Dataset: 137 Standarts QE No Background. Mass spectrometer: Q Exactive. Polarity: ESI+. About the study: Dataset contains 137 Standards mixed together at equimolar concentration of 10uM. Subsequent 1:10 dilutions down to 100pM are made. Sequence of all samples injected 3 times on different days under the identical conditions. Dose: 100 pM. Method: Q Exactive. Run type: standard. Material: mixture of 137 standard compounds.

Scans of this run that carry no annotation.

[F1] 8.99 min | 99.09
79.055|41
81.071|222
82.066|999
88.005|339
97.010|160
99.092|326

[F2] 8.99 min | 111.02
78.999|38
84.081|50
88.005|999
93.071|50
94.066|87
96.056|47
96.069|31
97.010|349

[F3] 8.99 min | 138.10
80.050|78
81.046|53
82.066|53
82.074|13
83.061|100
84.056|19
94.066|54
95.061|158
96.056|82
96.081|49
97.040|49
97.077|416
98.084|40
110.072|14
111.055|16
111.092|109
114.959|34
120.056|17
121.076|354
128.951|13
138.103|999

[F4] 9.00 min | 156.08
97.077|63
98.048|219
98.097|58
110.072|999
114.067|107
139.074|234
156.077|49

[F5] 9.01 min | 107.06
79.055|999
80.050|175
91.055|433
95.050|39
105.070|158
107.061|587

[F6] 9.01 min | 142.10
81.045|34
83.061|61
84.081|72
99.056|51
100.051|999
100.087|369
101.071|46
109.040|38
111.092|41
113.964|183
118.968|144
125.107|85
142.098|48

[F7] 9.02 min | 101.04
83.050|999
83.061|130
84.069|466
84.082|697
89.003|151

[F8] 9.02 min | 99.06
81.071|222
82.066|999
88.005|254
97.010|93

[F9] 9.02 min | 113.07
79.055|38
83.061|999
86.061|45
90.001|87
95.050|136
95.061|107
95.086|199
96.081|717
113.072|339

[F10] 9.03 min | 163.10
75.995|13
81.045|195
82.053|120
83.061|19
84.024|13
89.060|31
95.061|97
96.069|17
97.077|69
98.072|18
105.045|14
105.070|15
107.061|21
107.070|16
108.056|16
109.077|24
110.072|30
117.070|21
120.056|16
121.065|25
121.076|63
122.072|386
123.080|248
135.081|23
135.117|19
136.087|175
140.082|30
145.065|55
146.071|72
163.098|999

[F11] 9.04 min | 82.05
81.046|377
82.049|639
82.053|905
82.066|999

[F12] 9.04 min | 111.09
79.000|17
84.082|11
88.005|335
94.066|28
96.056|14
96.069|14
97.010|120
111.092|999

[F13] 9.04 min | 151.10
82.066|21
83.061|61
84.056|60
85.077|23
105.070|24
107.061|22
107.086|122
109.065|36
109.076|79
109.102|42
110.072|400
111.080|638
123.080|22
124.087|122
134.072|79
151.098|999

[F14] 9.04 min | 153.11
83.050|65
85.077|111
93.071|41
95.050|41
95.061|146
95.086|32
97.065|55
107.086|39
109.077|32
109.102|56
110.072|174
111.080|78
111.092|241
112.087|999
121.029|32
135.117|66
136.087|278
153.114|623

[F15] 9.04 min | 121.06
81.045|999
91.055|39
93.070|230

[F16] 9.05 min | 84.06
83.061|7
84.045|999
84.056|761
84.064|479
84.081|109

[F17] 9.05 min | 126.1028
81.045|21
82.066|99
83.061|52
84.056|169
84.081|73
85.040|22
85.077|371
86.084|155
96.081|40
97.076|27
98.072|20
99.092|53
109.076|483
111.079|19
126.103|999

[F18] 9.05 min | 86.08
85.077|280
86.006|17
86.038|105
86.044|517
86.061|631
86.073|152
86.080|844
86.085|999
86.097|260

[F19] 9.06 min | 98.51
77.999|47
79.055|46
81.045|188
81.071|231
82.066|999
87.005|251

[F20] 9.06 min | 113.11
83.061|999
86.061|41
90.002|74
95.050|117
95.061|108
95.086|167
96.081|725
113.108|536

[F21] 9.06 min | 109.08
77.997|9
79.001|9
79.055|38
80.050|16
81.034|48
81.046|14
81.071|94
82.066|181
86.007|23
92.050|20
109.076|999

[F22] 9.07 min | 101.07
83.050|337
84.069|141
84.081|195
89.003|113
98.008|26
101.071|999

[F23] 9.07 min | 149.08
81.045|132
83.061|18
85.040|20
93.071|31
95.061|20
107.061|123
108.056|142
108.069|120
109.064|30
121.029|276
121.101|55
121.967|22
122.072|526
131.050|22
132.055|50
140.082|129
149.082|999

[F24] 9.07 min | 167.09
109.077|56
124.087|35
125.082|999
126.103|37
150.103|95
167.093|187

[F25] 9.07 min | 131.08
85.077|949
88.005|999
89.940|53
97.010|229
98.048|167
115.964|172
116.972|45
121.967|46

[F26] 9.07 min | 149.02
81.045|59
83.061|8
93.034|24
93.070|11
95.061|9
105.033|7
107.061|43
107.086|6
108.056|61
108.069|28
109.064|11
121.029|128
121.101|22
121.966|11
122.072|184
131.049|12
132.056|11
140.082|55
149.023|999

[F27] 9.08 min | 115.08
82.053|999
97.040|49
97.065|732
97.076|135
98.048|41
98.061|32
98.097|96

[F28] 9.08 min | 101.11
76.040|37
83.050|999
83.061|139
84.045|31
84.069|403
84.081|505
86.044|45
86.084|96
89.003|133
90.001|154
98.008|36
99.007|54
101.108|926

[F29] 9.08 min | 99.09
79.055|71
81.071|206
82.066|999
88.005|423
97.010|185
99.092|370

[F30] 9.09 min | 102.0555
84.082|999
85.066|535
90.001|585
91.001|521

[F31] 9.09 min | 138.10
80.050|103
81.045|47
82.053|17
82.066|64
83.061|117
84.056|19
84.082|14
94.066|62
95.061|171
96.056|102
96.081|40
97.040|44
97.077|452
98.084|50
111.056|16
111.092|78
114.959|25
120.056|22
121.076|339
138.103|999

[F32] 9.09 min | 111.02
79.000|49
83.061|36
84.081|52
88.005|999
93.070|35
94.066|118
96.056|35
96.069|49
97.010|355

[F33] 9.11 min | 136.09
83.061|27
94.049|15
94.067|13
95.061|393
96.069|240
109.010|16
109.076|250
109.912|13
119.061|56
136.087|999

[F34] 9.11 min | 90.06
79.000|61
84.946|55
87.005|123
88.005|999

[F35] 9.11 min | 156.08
97.077|52
98.048|211
110.072|999
114.066|92
139.074|215

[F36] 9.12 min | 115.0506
82.053|999
97.040|67
97.065|768
97.077|161
98.061|53
98.080|31
98.097|37
115.051|538

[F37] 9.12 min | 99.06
81.071|226
82.066|999
88.005|243
97.010|91

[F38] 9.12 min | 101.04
83.050|999
84.069|353
84.081|467
86.038|66
89.003|370

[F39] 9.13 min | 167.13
109.076|58
125.082|999
149.023|38
150.103|109
167.129|122

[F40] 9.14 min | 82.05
81.045|441
82.049|462
82.053|999
82.066|842
